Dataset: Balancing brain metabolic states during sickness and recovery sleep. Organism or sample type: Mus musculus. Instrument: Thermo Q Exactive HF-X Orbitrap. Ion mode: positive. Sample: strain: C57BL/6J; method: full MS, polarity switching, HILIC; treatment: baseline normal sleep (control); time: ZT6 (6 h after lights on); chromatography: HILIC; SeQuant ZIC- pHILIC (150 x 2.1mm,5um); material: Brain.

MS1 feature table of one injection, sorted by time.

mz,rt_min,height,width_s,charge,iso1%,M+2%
176.9668,11.74,1.7e6,19,-,-,-
352.9223,11.74,6.8e5,30,-,-,-
213.0946,11.74,4.0e5,90,-,-,-
176.2885,11.74,1.7e5,10,-,-,-
176.0556,11.74,1.6e5,13,-,-,-
194.0128,11.74,1.5e5,25,-,-,-
352.8979,11.74,1.3e5,15,-,-,-
808.7771,11.74,1.3e5,8,-,-,-
123.0804,11.76,1.7e5,52,-,-,-
180.0866,11.76,1.2e5,13,-,-,-
176.9513,11.78,1.1e6,7,-,-,-
276.1955,11.78,6.0e5,671,-,-,-
111.0916,11.78,1.3e5,30,-,-,-
193.1435,11.78,1.2e5,31,-,-,-
356.8606,11.80,1.6e5,17,-,-,-
786.8077,11.80,1.3e5,12,-,-,-
128.1070,11.82,2.4e6,6,-,-,-
258.9166,11.82,5.4e5,17,-,-,-
434.8805,11.82,4.4e5,21,-,-,-
352.8810,11.82,3.9e5,11,-,-,-
456.8495,11.82,3.0e5,19,-,-,-
323.9097,11.82,1.2e5,18,-,-,-
118.1226,11.82,1.2e5,20,-,-,-
176.9526,11.84,1.3e6,7,-,-,-
275.9431,11.84,7.6e5,20,-,-,-
321.9124,11.84,6.8e5,20,-,-,-
124.0968,11.86,2.1e6,11,1,7,-
158.0812,11.86,1.8e5,52,-,-,-
230.1399,11.86,1.7e5,55,-,-,-
362.9388,11.86,1.7e5,20,-,-,-
152.1281,11.88,1.6e6,17,-,-,-
116.1434,11.88,1.2e5,18,-,-,-
397.9202,11.89,3.1e5,54,-,-,-
610.8439,11.89,2.1e5,22,-,-,-
632.8133,11.89,1.7e5,24,-,-,-
176.9902,11.93,1.2e6,13,-,-,-
352.9883,11.93,3.6e5,13,-,-,-
212.1199,11.93,3.2e5,13,-,-,-
213.1008,11.93,1.3e5,12,-,-,-
132.1018,11.97,2.4e6,30,-,-,-
152.1281,11.97,1.7e6,210,1,8,-
176.9674,11.97,1.1e6,10,-,-,-
351.9508,11.97,2.0e5,45,-,-,-
897.8525,11.97,1.9e5,25,-,-,-
126.0742,11.97,1.5e5,8,-,-,-
257.1494,11.97,1.2e5,19,-,-,-
98.9841,11.99,2.0e6,8,-,-,-
334.9240,11.99,4.5e5,59,-,-,-
510.8880,11.99,3.0e5,86,-,-,-
177.0139,11.99,1.6e5,27,-,-,-
431.0851,11.99,1.5e5,11,-,-,-
392.2872,11.99,1.2e5,36,-,-,-
217.1069,12.01,2.9e6,463,-,-,-
136.0215,12.01,1.5e6,346,1,11,-
686.8515,12.01,1.6e5,26,-,-,-
83.0491,12.01,1.5e5,30,-,-,-
430.0879,12.01,1.2e5,45,-,-,-
135.1015,12.02,3.0e6,17,-,-,-
176.9840,12.02,3.1e5,18,-,-,-
332.1853,12.02,1.4e5,61,-,-,-
204.1230,12.02,1.3e5,56,-,-,-
213.1848,12.02,1.2e5,146,-,-,-
176.9517,12.04,1.2e6,10,-,-,-
352.8814,12.04,3.6e5,19,-,-,-
212.1044,12.04,1.7e5,19,-,-,-
212.0892,12.06,4.4e5,22,-,-,-
238.0237,12.06,2.9e5,13,-,-,-
148.0968,12.08,3.3e5,415,-,-,-
76.0756,12.08,2.1e5,12,-,-,-
121.1011,12.10,1.5e5,73,-,-,-
532.8575,12.10,1.5e5,90,-,-,-
352.9539,12.12,2.5e5,18,-,-,-
135.1167,12.12,1.2e5,25,-,-,-
95.9965,12.19,3.1e5,6,-,-,-
99.0552,12.19,1.8e5,62,-,-,-
255.9532,12.19,1.6e5,9,-,-,-
164.1280,12.19,1.4e5,52,-,-,-
676.7105,12.19,1.3e5,16,-,-,-
122.0811,12.21,2.6e6,17,1,5,-
176.9902,12.23,1.2e6,43,-,-,-
194.0196,12.23,4.4e5,43,-,-,-
95.9965,12.25,2.8e5,18,-,-,-
446.8727,12.25,1.5e5,9,-,-,-
157.0859,12.25,1.3e5,76,-,-,-
176.9666,12.29,1.2e6,36,-,-,-
193.9926,12.29,4.8e5,24,-,-,-
212.0890,12.29,4.3e5,18,-,-,-
212.1043,12.29,1.3e5,17,-,-,-
352.9885,12.30,4.0e5,45,-,-,-
212.1199,12.30,3.7e5,43,-,-,-
256.1652,12.30,2.1e5,100,-,-,-
234.1850,12.30,1.4e5,21,-,-,-
338.8829,12.30,1.3e5,16,-,-,-
418.9051,12.32,2.0e5,17,-,-,-
401.8786,12.34,4.0e5,17,-,-,-
536.8161,12.34,1.5e5,19,-,-,-
135.1015,12.36,2.7e6,7,-,-,-
712.7794,12.36,1.9e5,10,-,-,-
514.8467,12.36,1.6e5,11,-,-,-
355.9089,12.38,2.5e5,16,-,-,-
147.0803,12.38,1.3e5,45,-,-,-
116.1069,12.38,1.2e5,38,-,-,-
176.9287,12.38,1.2e5,18,-,-,-
171.1127,12.40,2.8e6,61,-,-,-
128.1069,12.40,2.5e6,37,-,-,-
124.0869,12.40,2.2e6,24,-,-,-
215.0941,12.40,1.9e5,183,-,-,-
262.1435,12.40,1.3e5,20,-,-,-
136.1121,12.40,1.3e5,94,-,-,-
132.1018,12.42,2.3e6,8,-,-,-
193.9747,12.42,2.7e5,29,-,-,-
100.1120,12.44,6.5e5,20,-,-,-
176.9583,12.44,2.1e5,12,-,-,-
139.0501,12.44,1.3e5,54,-,-,-
153.1314,12.44,1.2e5,12,-,-,-
888.8125,12.45,2.0e5,28,-,-,-
147.1127,12.45,1.3e5,22,-,-,-
98.9841,12.47,1.9e6,16,-,-,-
95.0491,12.47,1.4e5,90,-,-,-
177.0137,12.47,1.3e5,37,-,-,-
176.2886,12.47,1.3e5,25,-,-,-
176.9511,12.49,7.3e5,22,-,-,-
352.8782,12.49,2.7e5,29,-,-,-
728.8216,12.49,1.5e5,11,-,-,-
90.0549,12.49,1.3e5,47,-,-,-
465.1428,12.49,1.2e5,15,-,-,-
128.1069,12.51,2.4e6,7,-,-,-
253.1796,12.53,1.3e5,58,-,-,-
712.8480,12.55,2.8e5,109,-,-,-
128.1069,12.57,2.3e6,9,-,-,-
132.1018,12.57,2.2e6,9,-,-,-
176.9549,12.57,4.0e5,8,-,-,-
122.0811,12.60,2.6e6,6,-,-,-
345.0712,12.60,1.6e5,43,-,-,-
219.0009,12.62,2.6e5,34,-,-,-
86.0964,12.62,1.9e5,26,-,-,-
228.1229,12.62,1.3e5,44,-,-,-
98.9841,12.64,1.7e6,13,-,-,-
119.0855,12.64,3.2e5,20,-,-,-
251.0465,12.64,2.4e5,70,-,-,-
135.1015,12.66,2.7e6,18,-,-,-
133.0859,12.66,1.2e5,44,-,-,-
212.1030,12.68,1.9e5,27,-,-,-
224.0997,12.68,1.4e5,51,-,-,-
742.8179,12.68,1.3e5,37,-,-,-
566.8545,12.68,1.3e5,36,-,-,-
132.1019,12.70,2.2e6,12,-,-,-
904.7699,12.70,7.3e5,111,-,-,-
122.0811,12.72,2.6e6,6,-,-,-
194.0058,12.72,1.2e5,21,-,-,-
95.9965,12.75,2.7e5,17,-,-,-
352.9220,12.77,5.8e5,52,-,-,-
212.0893,12.77,4.6e5,43,-,-,-
193.9928,12.77,4.4e5,35,-,-,-
119.0855,12.77,2.6e5,18,-,-,-
365.2066,12.77,1.4e5,92,-,-,-
193.9935,12.79,3.6e5,9,-,-,-
352.8811,12.79,3.5e5,19,-,-,-
193.9761,12.79,3.3e5,20,-,-,-
902.7946,12.79,1.7e5,18,-,-,-
148.0604,12.81,1.2e5,33,-,-,-
122.0811,12.83,2.5e6,3,-,-,-
176.9522,12.83,8.7e5,21,-,-,-
212.0700,12.83,3.1e5,20,-,-,-
611.1839,12.83,1.2e5,64,-,-,-
175.1078,12.85,1.4e5,147,-,-,-
204.1593,12.85,1.2e5,193,-,-,-
176.9668,12.87,1.0e6,28,-,-,-
122.0811,12.88,3.0e6,39,-,-,-
98.9841,12.88,1.8e6,15,-,-,-
72.0807,12.88,3.8e5,64,-,-,-
352.9556,12.88,1.3e5,16,-,-,-
132.1019,12.90,2.4e6,7,-,-,-
126.0742,12.90,1.3e5,51,-,-,-
171.1128,12.92,2.7e6,8,-,-,-
176.9755,12.92,9.7e5,53,-,-,-
352.9474,12.92,4.5e5,43,-,-,-
176.9897,12.94,9.0e5,11,-,-,-
352.9244,12.94,5.3e5,21,-,-,-
128.1069,12.96,2.0e6,11,-,-,-
352.9883,12.96,3.4e5,17,-,-,-
176.9844,12.96,3.2e5,10,-,-,-
352.9709,12.96,1.4e5,35,-,-,-
176.9799,12.98,2.4e5,19,-,-,-
210.0795,12.98,1.9e5,90,-,-,-
129.1022,12.98,1.2e5,34,-,-,-
176.9907,13.00,8.5e5,7,-,-,-
135.1015,13.02,2.5e6,13,-,-,-
132.1018,13.02,2.4e6,6,-,-,-
98.9841,13.03,1.6e6,4,-,-,-
95.9966,13.03,2.5e5,16,-,-,-
902.7950,13.03,2.3e5,20,-,-,-
142.0863,13.03,1.3e5,15,-,-,-
193.9927,13.05,4.1e5,27,-,-,-
180.0867,13.05,1.2e5,36,-,-,-
139.0501,13.05,1.2e5,30,-,-,-
176.9521,13.07,8.9e5,12,-,-,-
319.8881,13.07,2.2e5,9,-,-,-
495.8518,13.07,1.4e5,8,-,-,-
171.1127,13.09,2.9e6,54,-,-,-
